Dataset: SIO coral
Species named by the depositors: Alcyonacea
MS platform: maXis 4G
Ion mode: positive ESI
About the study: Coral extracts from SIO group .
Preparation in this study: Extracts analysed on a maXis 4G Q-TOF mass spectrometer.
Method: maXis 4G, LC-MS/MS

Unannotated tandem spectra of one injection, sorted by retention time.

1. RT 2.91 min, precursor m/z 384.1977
Top [>60%]: 205.1300
High [25-60%]: 178.1176; 183.1465
Mid [5-25%]: 136.9717; 154.9838; 156.1364; 185.1532; 203.1095; 232.9995; 339.0416
Low [<5%]: 326.9834

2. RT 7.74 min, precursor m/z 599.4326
Top [>60%]: 337.2039
High [25-60%]: 319.1945; 355.2160
Mid [5-25%]: 321.2062; 321.2362; 322.2260; 337.1617; 338.2115; 339.2143; 356.2114; 599.4275

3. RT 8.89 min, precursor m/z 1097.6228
Top [>60%]: 1097.6233
Mid [5-25%]: 139.1136; 163.0564; 163.1479; 311.2610; 312.2599; 335.2565; 336.2639; 571.4698; 572.4666; 589.4827; 590.4909; 592.4876
Low [<5%]: 325.1076; 591.4837; 819.4134; 843.3967

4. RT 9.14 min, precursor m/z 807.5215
Top [>60%]: 807.5234
High [25-60%]: 495.2929; 567.3170; 719.4363; 720.4391
Mid [5-25%]: 243.0804; 301.0862; 371.1679; 425.2121; 496.2951; 521.3068; 535.2943; 553.2914; 581.3238; 623.3711; 624.3791; 705.4080; 790.5193

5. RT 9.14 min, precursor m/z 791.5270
Top [>60%]: 791.5235
High [25-60%]: 511.2863
Mid [5-25%]: 109.0263; 147.1151; 495.2896; 496.2942; 512.2949; 521.3065; 522.3085; 611.4096; 611.4638
Low [<5%]: 539.2864; 591.4897

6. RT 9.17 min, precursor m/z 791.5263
Top [>60%]: 791.5282
High [25-60%]: 511.2848
Mid [5-25%]: 231.2063; 241.0626; 311.2560; 495.2967; 496.2999; 512.2794; 521.3073; 537.2970; 589.4782; 611.4749; 787.4991; 789.5150
Low [<5%]: 173.1258; 237.2166; 309.2497; 538.3150

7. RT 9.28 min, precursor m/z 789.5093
Top [>60%]: 789.5150
High [25-60%]: 521.3095
Mid [5-25%]: 111.0862; 149.1340; 155.1245; 219.2379; 223.2039; 291.1910; 311.2567; 477.3216; 495.2985; 509.2729; 510.2741; 522.3220; 523.2946; 537.3104; 589.4855; 590.4843

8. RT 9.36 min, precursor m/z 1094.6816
Top [>60%]: 311.2563; 337.2701; 591.4961
High [25-60%]: 325.1176; 573.4877; 592.5049
Mid [5-25%]: 145.0497; 163.0587; 312.2623; 313.2589; 338.2754; 339.2851; 517.3891; 574.4901; 575.4881; 735.5308; 753.5477; 1094.6885

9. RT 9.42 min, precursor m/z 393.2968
Top [>60%]: 149.0217; 393.2974
High [25-60%]: 167.0328
Mid [5-25%]: 150.0283; 168.0318
Low [<5%]: 121.0305

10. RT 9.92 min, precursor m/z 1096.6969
Top [>60%]: 313.2729
High [25-60%]: 337.2739; 593.5109
Mid [5-25%]: 163.0590; 311.2568; 311.2959; 314.2764; 325.1172; 338.2730; 339.2878; 575.4999; 576.5090; 594.5129; 755.5492; 1096.6896
Low [<5%]: 489.1596; 575.4387; 845.4126

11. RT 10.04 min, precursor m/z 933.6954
Top [>60%]: 241.1222
High [25-60%]: 242.1264; 311.2555; 337.2711; 449.3396; 467.3502; 573.4871
Mid [5-25%]: 171.0800; 187.0743; 188.0777; 223.1107; 225.1300; 227.1063; 312.2568; 450.3370; 468.3535; 591.4948; 657.3441

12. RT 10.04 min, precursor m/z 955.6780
Top [>60%]: 489.3327
High [25-60%]: 490.3365
Mid [5-25%]: 491.3415
Low [<5%]: 953.5795

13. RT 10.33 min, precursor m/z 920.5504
Top [>60%]: 642.2510; 643.2572
High [25-60%]: 644.2574; 789.9747
Mid [5-25%]: 323.2564; 373.2036; 677.9099; 677.9862; 789.9077; 791.0594

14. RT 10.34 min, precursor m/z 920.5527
Top [>60%]: 642.2554; 643.2521
High [25-60%]: 311.2610; 565.9674; 644.2611; 677.9771; 920.5567
Mid [5-25%]: 646.2515; 790.9940

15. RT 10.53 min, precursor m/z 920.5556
Top [>60%]: 642.2592
High [25-60%]: 313.2721; 469.3855; 551.2734; 591.2280; 643.1437; 643.2597; 685.9612; 789.9878; 791.0200; 916.5927; 920.5633
Mid [5-25%]: 233.1758; 331.1602; 593.5098; 644.2622; 677.9716; 754.5409

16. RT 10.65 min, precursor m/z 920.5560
Top [>60%]: 642.2626; 643.2663; 749.5121
High [25-60%]: 203.1388; 313.2669; 397.2674; 453.9469; 537.2192; 644.2548; 677.9772; 750.5238; 841.0522; 920.5451

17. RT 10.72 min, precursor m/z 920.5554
Top [>60%]: 642.2543; 643.2646
High [25-60%]: 286.1213; 361.1785; 537.2290; 613.2339; 630.5372; 644.2644; 677.9623; 789.9911; 916.6041; 920.5667
Mid [5-25%]: 159.1385; 233.1392; 325.2471; 477.2272; 503.3560; 567.2476

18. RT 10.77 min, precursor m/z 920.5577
Top [>60%]: 537.2215; 642.2571; 643.2565; 645.2609; 790.0040
High [25-60%]: 433.1589; 538.2384; 553.2834; 565.9545; 591.2641; 593.2119; 613.2392; 639.2856; 640.2889; 663.2754; 677.9839; 917.5812; 920.5502

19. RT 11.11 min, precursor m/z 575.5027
Top [>60%]: 463.3012
High [25-60%]: 430.1348; 464.3174
Mid [5-25%]: 181.0502; 199.0561; 555.2242

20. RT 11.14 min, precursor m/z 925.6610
Top [>60%]: 922.0076
High [25-60%]: 923.0111
Mid [5-25%]: 97.0601; 157.1123; 175.1314; 203.1257; 204.1333; 233.1718; 261.1629; 291.2102; 307.0769; 624.2426; 642.2227; 642.2696; 921.5736; 922.6216; 923.5681; 924.0134

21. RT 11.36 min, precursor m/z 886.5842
Top [>60%]: 549.2686; 608.2834; 886.5802
High [25-60%]: 548.2667; 550.2776; 609.2905; 827.5703
Mid [5-25%]: 157.1196; 311.2722; 327.1684; 549.1552; 592.2678; 610.2914; 610.3943; 611.2772; 828.5788; 829.5809; 884.6354

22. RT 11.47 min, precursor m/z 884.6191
Top [>60%]: 591.2603
High [25-60%]: 592.2619; 609.2695
Mid [5-25%]: 116.0787; 273.1579; 374.1565; 485.2134; 503.2427; 515.2389; 531.2351; 532.2448; 548.2367; 548.2667; 549.2565; 559.2346; 610.2698; 869.5665; 884.6202

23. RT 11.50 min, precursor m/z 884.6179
Top [>60%]: 591.2571; 609.2682
High [25-60%]: 531.2354; 548.2487; 592.2632; 608.2617; 610.2719
Mid [5-25%]: 219.1591; 475.2085; 503.2507; 549.2539; 559.2328; 560.2236; 590.2510; 591.2083; 606.2455; 607.2583; 884.6196

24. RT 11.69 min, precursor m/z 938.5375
Top [>60%]: 601.2272
High [25-60%]: 602.2322; 938.5421
Mid [5-25%]: 525.2065; 541.2094; 555.1841; 556.1865; 574.2345; 601.1722; 603.2293; 604.2312; 630.2145
Low [<5%]: 526.2214; 661.2413; 805.5754

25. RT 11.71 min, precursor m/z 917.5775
Top [>60%]: 579.2579; 917.5762
High [25-60%]: 565.2444; 580.2629; 607.2531; 639.2801
Mid [5-25%]: 480.2462; 503.2434; 504.2465; 521.2495; 552.2723; 566.2450; 606.2455; 608.2540; 640.2790; 799.5490; 885.5479; 886.5530

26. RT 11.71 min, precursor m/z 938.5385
Top [>60%]: 601.2271
High [25-60%]: 602.2294; 603.2280; 938.5383
Mid [5-25%]: 525.2119; 555.1847; 574.2448; 604.2305; 628.2162; 629.2224; 630.2322
Low [<5%]: 602.1668

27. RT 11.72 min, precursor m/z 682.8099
Top [>60%]: 495.2642; 551.3260; 663.4513
High [25-60%]: 496.2660; 552.3295; 607.3885; 664.4554
Mid [5-25%]: 229.1425; 439.2001; 497.2755; 553.3315; 608.3922; 609.4046; 665.4570
Low [<5%]: 99.0833; 233.1726; 440.2080; 495.1869

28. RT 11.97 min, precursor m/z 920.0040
Top [>60%]: 920.0026
High [25-60%]: 563.5381; 578.5637; 918.0290
Mid [5-25%]: 477.4920; 491.4817; 503.4898; 506.5113; 507.5164; 518.4753; 535.4934; 535.5276; 564.5418; 579.5537; 580.5428; 604.5613; 622.5767; 651.5916

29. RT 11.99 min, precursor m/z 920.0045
Top [>60%]: 920.0034
High [25-60%]: 491.4792; 506.5171; 518.4852; 536.5039; 563.5406; 578.5707; 579.5425; 579.5695
Mid [5-25%]: 477.4983; 507.5216; 535.5217; 549.5121; 564.5433; 604.5621; 622.5758; 651.5959; 918.0703

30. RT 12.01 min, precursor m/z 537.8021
Top [>60%]: 282.4203
High [25-60%]: 281.4355; 537.7986
Mid [5-25%]: 282.3842; 283.3636; 283.4230; 284.4272; 299.4542; 300.4613
Low [<5%]: 254.3758

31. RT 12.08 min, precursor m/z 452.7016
Top [>60%]: 452.7004
Mid [5-25%]: 88.1158; 100.1277; 242.2019
Low [<5%]: 102.1423

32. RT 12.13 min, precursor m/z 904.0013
Top [>60%]: 904.0042
High [25-60%]: 825.9379; 826.9365; 885.9819; 886.9853
Mid [5-25%]: 486.4427; 531.4975; 559.5045; 590.5364; 591.5484; 609.5674; 808.9182; 810.9332; 827.9471; 853.9379; 854.9487; 887.9898; 902.0196

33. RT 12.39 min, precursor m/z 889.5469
Top [>60%]: 593.2394
High [25-60%]: 533.2163; 611.2459; 889.5458
Mid [5-25%]: 431.2874; 461.1850; 477.1990; 505.2127; 534.2159; 550.2264; 551.2282; 552.2382; 561.2086; 594.2418; 594.5657; 610.2343; 612.2505; 871.5358
